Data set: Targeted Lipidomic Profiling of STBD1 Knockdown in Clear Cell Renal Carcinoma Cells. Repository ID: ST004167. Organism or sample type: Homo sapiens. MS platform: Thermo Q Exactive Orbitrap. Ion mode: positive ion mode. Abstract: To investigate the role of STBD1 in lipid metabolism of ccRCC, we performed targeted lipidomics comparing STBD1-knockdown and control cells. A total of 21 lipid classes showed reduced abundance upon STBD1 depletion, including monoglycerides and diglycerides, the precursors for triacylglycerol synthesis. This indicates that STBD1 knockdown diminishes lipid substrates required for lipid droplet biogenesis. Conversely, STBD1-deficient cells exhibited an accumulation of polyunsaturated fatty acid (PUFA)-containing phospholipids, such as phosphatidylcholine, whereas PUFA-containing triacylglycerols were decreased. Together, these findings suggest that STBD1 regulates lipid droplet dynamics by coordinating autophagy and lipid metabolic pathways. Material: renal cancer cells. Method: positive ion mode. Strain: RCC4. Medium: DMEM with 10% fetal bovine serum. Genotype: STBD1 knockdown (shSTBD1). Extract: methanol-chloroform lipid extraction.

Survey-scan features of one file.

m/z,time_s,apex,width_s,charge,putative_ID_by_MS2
880.7180,926,3.6e6,6,1,
863.6914,926,2.4e6,5,1,
1230.3476,926,9.9e5,5,1,
1229.3469,926,7.8e5,5,-,
561.5580,941,9.0e5,7,1,
775.8377,943,1.4e6,7,1,
1276.3551,944,5.6e6,5,1,
1304.3666,944,7.1e5,7,1,
794.7233,955,3.5e6,6,1,
799.6785,955,2.2e6,6,1,
768.7076,955,1.8e6,6,1,
773.6630,955,1.2e6,6,1,
1350.3743,957,4.2e6,5,1,
820.7389,957,2.2e6,8,1,TG 48:2; C51H94O6 [M+NH4]+
825.6942,957,1.4e6,8,1,
896.7704,957,8.2e5,13,-,TG 54:6; C57H98O6 [M+NH4]+
846.7546,960,1.5e6,11,1,TG 50:3; C53H96O6 [M+NH4]+
851.7100,960,9.7e5,9,1,
719.5735,962,1.3e6,5,1,
872.7703,963,2.0e6,8,1,
877.7256,963,1.1e6,10,1,
369.3515,963,9.0e5,6,1,
922.7859,965,2.4e6,7,1,
927.7411,965,1.3e6,7,1,
948.8016,965,1.1e6,7,1,
808.7388,966,9.5e5,8,1,
803.8691,970,1.6e7,7,1,
1424.3920,970,2.6e6,5,1,
860.7702,970,7.6e5,8,1,TG 51:3; C54H98O6 [M+NH4]+
829.8831,971,2.7e6,9,1,
924.8015,973,4.4e6,8,1,TG 56:6; C59H102O6 [M+NH4]+
898.7858,973,2.9e6,8,1,
929.7571,973,2.4e6,6,1,
950.8169,973,1.9e6,9,1,TG 58:7; C61H104O6 [M+NH4]+
903.7414,973,1.6e6,10,1,
955.7723,973,1.0e6,8,1,
829.7984,976,2.6e8,6,1,
834.7533,976,2.1e7,6,1,
828.7925,976,1.9e7,6,-,
570.5472,976,1.9e7,6,1,
523.4721,976,7.6e6,6,1,C33H63O4+
913.8923,976,4.5e6,6,1,
871.8458,976,4.2e6,6,1,
899.8764,976,3.8e6,6,1,
1646.5185,976,3.3e6,4,1,
857.8313,976,2.6e6,8,1,
885.8607,976,1.9e6,6,1,
856.8104,976,1.9e6,6,-,
843.8129,976,1.8e6,4,1,
850.7277,976,1.6e6,6,1,
833.7472,976,1.5e6,8,-,
569.5405,976,1.3e6,4,-,
822.7546,978,3.0e7,6,1,TG 48:1; C51H96O6 [M+NH4]+
848.7700,978,2.6e7,6,1,TG 50:2; C53H98O6 [M+NH4]+
796.7389,978,1.3e7,6,1,TG 46:0; C49H94O6 [M+NH4]+
549.4877,978,1.7e6,6,1,C35H66O5 [M+H-H2O]+
801.6946,978,1.3e6,6,1,
577.5193,978,1.2e6,6,1,C37H69O4+
1640.4780,978,9.7e5,6,-,
551.5032,978,9.1e5,6,1,
874.7858,979,1.3e7,8,1,
853.7258,979,4.0e6,6,1,C53H98O6 [M+Na]+
827.7102,979,3.4e6,8,1,C51H96O6 [M+Na]+
1498.4110,979,2.3e6,5,1,
699.6646,979,1.5e6,6,1,
575.5034,979,8.0e5,8,1,
900.8017,981,5.7e6,10,1,
879.7411,981,3.8e6,6,1,
905.7570,982,2.1e6,10,1,
862.7861,987,7.4e6,6,1,
836.7704,987,6.0e6,6,1,TG 49:1; C52H98O6 [M+NH4]+
888.8017,987,3.2e6,8,1,TG 53:3; C56H102O6 [M+NH4]+
867.7414,987,2.4e6,6,1,
810.7548,987,2.1e6,6,1,
841.7256,987,1.9e6,6,1,C52H98O6 [M+Na]+
369.3515,987,1.1e6,6,-,
893.7572,987,1.0e6,8,1,C56H102O6 [M+Na]+
952.8330,989,6.2e6,7,1,
926.8172,989,3.8e6,13,1,TG 56:5; C59H104O6 [M+NH4]+
978.8487,989,2.8e6,7,1,TG 60:7; C63H108O6 [M+NH4]+
957.7883,989,2.1e6,7,1,
1575.4295,989,1.8e6,5,-,
931.7726,989,1.4e6,13,1,
983.8042,989,9.2e5,7,1,
831.9005,992,5.7e6,6,1,
876.8017,995,1.1e8,6,1,TG 52:2; C55H102O6 [M+NH4]+
850.7861,995,1.0e8,5,1,
902.8172,995,3.8e7,8,1,TG 54:3; C57H104O6 [M+NH4]+
881.7568,995,1.0e7,8,1,
577.5192,995,9.6e6,6,1,C37H69O4+
855.7411,995,8.9e6,8,1,
551.5035,995,6.5e6,5,1,
603.5350,995,3.6e6,6,1,C39H71O4+
960.8955,995,2.0e6,8,1,
934.8791,995,1.9e6,6,1,
920.8630,995,1.7e6,8,1,
918.8486,995,1.6e6,6,1,
946.8800,995,1.5e6,6,1,
1690.4973,995,9.6e5,5,-,
894.8461,995,9.4e5,6,1,
1714.5132,995,7.9e5,5,1,
897.7317,995,7.9e5,8,1,
906.8459,995,7.7e5,8,1,
523.4722,995,7.5e5,5,-,C33H63O4+
824.7703,997,4.0e7,5,1,
907.7726,997,3.8e6,9,1,
829.7256,997,3.5e6,6,1,
1647.4489,997,1.2e6,5,-,
908.8624,997,8.3e5,6,1,
893.8356,997,8.1e5,8,-,
549.4877,997,7.2e5,8,1,
928.8325,998,3.6e6,11,1,TG 56:4; C59H106O6 [M+NH4]+
369.3515,998,2.8e6,6,1,
744.6656,998,2.1e6,6,-,CE 24:5; C51H82O2 [M+NH4]+
910.8222,998,9.9e5,8,1,C59H104O5 [M+NH4]+
749.6209,998,8.9e5,5,-,
933.7883,1000,1.1e6,8,1,
890.8173,1003,9.2e6,8,1,TG 53:2; C56H104O6 [M+NH4]+
895.7727,1003,2.6e6,6,1,
916.8329,1003,2.5e6,8,1,TG 55:3; C58H106O6 [M+NH4]+
1006.8796,1003,9.6e5,8,1,TG 62:7; C65H112O6 [M+NH4]+
921.7885,1003,8.0e5,8,-,
864.8018,1005,9.7e6,8,1,TG 51:1; C54H102O6 [M+NH4]+
838.7860,1005,3.8e6,8,1,TG 49:0; C52H100O6 [M+NH4]+
954.8487,1005,3.7e6,8,1,TG 58:5; C61H108O6 [M+NH4]+
980.8642,1005,3.2e6,8,1,TG 60:6; C63H110O6 [M+NH4]+
869.7570,1005,2.6e6,8,1,C54H102O6 [M+Na]+
808.7756,1005,1.5e6,7,1,
834.7912,1005,1.4e6,8,1,C53H100O5 [M+NH4]+
509.4931,1005,1.2e6,7,-,
537.5246,1005,1.0e6,7,1,
813.7309,1005,1.0e6,7,-,
843.7415,1005,9.9e5,8,1,
782.7598,1005,9.3e5,7,-,C49H100NO5+
959.8041,1005,9.0e5,10,1,
535.5088,1005,8.6e5,7,1,
563.5401,1005,8.0e5,8,1,
985.8199,1005,7.7e5,8,1,
860.8067,1006,7.3e5,8,1,
369.3515,1008,8.9e7,6,1,
680.6332,1008,2.0e6,6,-,
935.8038,1010,1.8e6,8,1,
878.8172,1011,9.9e7,5,1,TG 52:1; C55H104O6 [M+NH4]+
904.8327,1011,6.4e7,6,1,TG 54:2; C57H106O6 [M+NH4]+
930.8483,1011,1.2e7,6,1,
883.7722,1011,1.1e7,8,1,
909.7878,1011,7.2e6,6,1,
605.5503,1011,4.2e6,6,1,C39H73O4+
817.9211,1011,2.0e6,5,1,
603.5346,1011,1.2e6,8,1,C39H71O4+
988.9265,1011,1.2e6,6,1,
974.9112,1011,9.2e5,6,1,
631.5657,1011,8.4e5,6,1,
852.8015,1012,5.9e7,6,1,
579.5349,1012,6.4e6,6,1,C37H71O4+
857.7567,1012,5.3e6,6,1,
577.5191,1012,3.3e6,8,1,C37H69O4+
551.5035,1012,2.9e6,6,1,C35H67O4+
920.8632,1012,1.6e6,6,1,
962.9108,1012,1.5e6,6,1,C61H120NO6+
948.8945,1012,1.4e6,8,1,
936.8939,1012,1.1e6,6,1,
922.8779,1012,1.0e6,6,1,
912.8378,1012,1.0e6,8,1,C59H106O5 [M+NH4]+
938.8536,1012,9.4e5,8,1,
946.8776,1012,7.7e5,8,1,
934.8795,1012,7.4e5,9,1,
956.8641,1014,1.7e6,9,1,TG 58:4; C61H110O6 [M+NH4]+
772.6968,1016,1.0e6,5,-,
982.8795,1017,1.2e6,8,1,TG 60:5; C63H112O6 [M+NH4]+
944.8639,1017,1.1e6,8,1,TG 57:3; C60H110O6 [M+NH4]+
1008.8952,1017,9.5e5,8,1,TG 62:6; C65H114O6 [M+NH4]+
836.8066,1019,1.2e7,7,1,
563.5398,1019,9.5e6,7,1,
892.8326,1019,7.3e6,7,1,TG 53:1; C56H106O6 [M+NH4]+
862.8224,1019,5.7e6,7,1,
841.7618,1019,5.1e6,7,1,
918.8483,1019,4.0e6,8,1,TG 55:2; C58H108O6 [M+NH4]+
866.8168,1019,3.5e6,7,1,
867.7775,1019,2.1e6,7,1,
589.5555,1019,1.9e6,7,1,
819.7801,1019,1.6e6,5,1,C53H102O5 [M+H]+
897.7879,1019,1.1e6,8,1,C56H106O6 [M+Na]+
923.8037,1019,7.4e5,8,1,
537.5241,1020,8.3e6,5,1,
810.7910,1020,4.2e6,5,1,TG O-48:0; C51H100O5 [M+NH4]+
815.7462,1020,3.1e6,6,1,
793.7646,1020,9.0e5,5,-,
963.8353,1024,1.0e6,8,1,
906.8487,1025,3.2e7,6,1,TG 54:1; C57H108O6 [M+NH4]+
932.8643,1025,1.5e7,6,1,TG 56:2; C59H110O6 [M+NH4]+
911.8036,1025,5.0e6,6,1,
958.8799,1025,4.7e6,6,1,TG 58:3; C61H112O6 [M+NH4]+
937.8194,1025,2.8e6,6,1,
605.5506,1025,1.4e6,6,1,C39H73O4+
984.8952,1025,1.4e6,8,1,TG 60:4; C63H114O6 [M+NH4]+
990.9417,1025,9.3e5,6,1,
948.8919,1025,7.2e5,11,1,
880.8332,1027,3.1e7,6,1,TG 52:0; C55H106O6 [M+NH4]+
885.7881,1027,4.7e6,6,1,
579.5350,1027,2.9e6,6,1,C37H71O4+
607.5663,1027,1.2e6,6,1,
940.8691,1027,1.1e6,6,1,
964.9260,1027,9.7e5,6,1,
850.8225,1027,9.3e5,8,1,C54H104O5 [M+NH4]+
369.3516,1028,6.1e6,6,1,C27H45+
946.8801,1030,1.7e6,8,1,TG 57:2; C60H112O6 [M+NH4]+
972.8959,1030,7.9e5,6,1,TG 59:3; C62H114O6 [M+NH4]+
920.8642,1032,2.1e6,6,1,TG 55:1; C58H110O6 [M+NH4]+
890.8541,1032,2.0e6,8,1,C57H112NO5+
894.8481,1032,1.0e6,6,1,TG 53:0; C56H108O6 [M+NH4]+
895.8088,1032,8.3e5,6,1,
565.5558,1033,1.3e7,6,1,
864.8386,1033,1.2e7,6,1,
838.8229,1033,8.5e6,6,1,
591.5714,1033,7.1e6,6,1,
869.7936,1033,4.9e6,6,1,
843.7778,1033,4.2e6,6,1,
537.5244,1033,2.1e6,6,1,
821.7963,1033,1.5e6,6,-,
847.8121,1033,1.4e6,6,1,C55H107O5+
577.5193,1033,1.0e6,6,1,C37H69O4+
563.5403,1033,9.1e5,6,1,
551.5037,1033,7.8e5,8,1,
960.8960,1037,1.3e7,6,1,TG 58:2; C61H114O6 [M+NH4]+
986.9114,1037,6.1e6,6,1,TG 60:3; C63H116O6 [M+NH4]+
965.8511,1037,2.5e6,6,1,
991.8666,1037,1.1e6,6,1,C63H116NaO6+
1012.9265,1037,1.1e6,6,1,TG 62:4; C65H118O6 [M+NH4]+
934.8804,1038,1.1e7,7,1,
908.8647,1038,7.4e6,5,1,TG 54:0; C57H110O6 [M+NH4]+
939.8353,1038,1.8e6,7,1,
974.9119,1043,1.3e6,7,1,TG 59:2; C62H116O6 [M+NH4]+
948.8961,1043,1.1e6,7,1,TG 57:1; C60H114O6 [M+NH4]+
369.3517,1043,9.5e5,7,1,
892.8701,1045,2.8e6,7,1,
619.6029,1045,1.3e6,7,1,
897.8251,1045,1.1e6,7,1,
866.8543,1046,3.3e6,5,1,
593.5872,1046,3.0e6,5,1,
565.5559,1046,1.7e6,5,1,
871.8095,1046,1.7e6,5,1,
988.9273,1048,8.9e6,7,1,TG 60:2; C63H118O6 [M+NH4]+
1014.9427,1048,2.6e6,7,1,TG 62:3; C65H120O6 [M+NH4]+
993.8822,1048,1.6e6,7,1,
962.9119,1050,9.0e6,7,1,TG 58:1; C61H116O6 [M+NH4]+
936.8964,1050,3.9e6,5,1,
967.8668,1050,1.5e6,7,1,
941.8517,1050,7.1e5,5,-,
1002.9436,1053,7.1e5,6,1,TG 61:2; C64H120O6 [M+NH4]+
976.9278,1055,9.5e5,7,1,TG 59:1; C62H118O6 [M+NH4]+
369.3517,1056,2.1e6,7,1,
920.9016,1056,1.1e6,7,1,
889.9432,1056,1.0e6,7,-,
990.9434,1060,5.3e6,7,1,TG 60:1; C63H120O6 [M+NH4]+
1016.9590,1060,3.1e6,7,1,TG 62:2; C65H122O6 [M+NH4]+
995.8985,1060,7.9e5,7,1,
964.9277,1061,4.1e6,7,1,TG 58:0; C61H118O6 [M+NH4]+
1018.9747,1069,1.7e6,5,1,TG 62:1; C65H124O6 [M+NH4]+
369.3518,1071,2.3e6,7,1,
992.9590,1071,2.1e6,7,1,
369.3519,1083,2.7e6,5,1,
453.2290,1220,2.2e6,19,1,
439.2134,1222,1.3e6,21,1,
352.1084,1222,1.0e6,21,-,
789.8036,1230,1.5e7,7,1,
395.4053,1230,6.3e6,7,2,
811.7853,1230,2.1e6,7,1,
863.8767,1230,2.0e6,7,1,
736.7769,1230,1.8e6,5,1,
432.4420,1230,1.6e6,5,2,
803.7829,1230,7.4e5,7,1,
226.9514,1232,1.0e6,15,1,
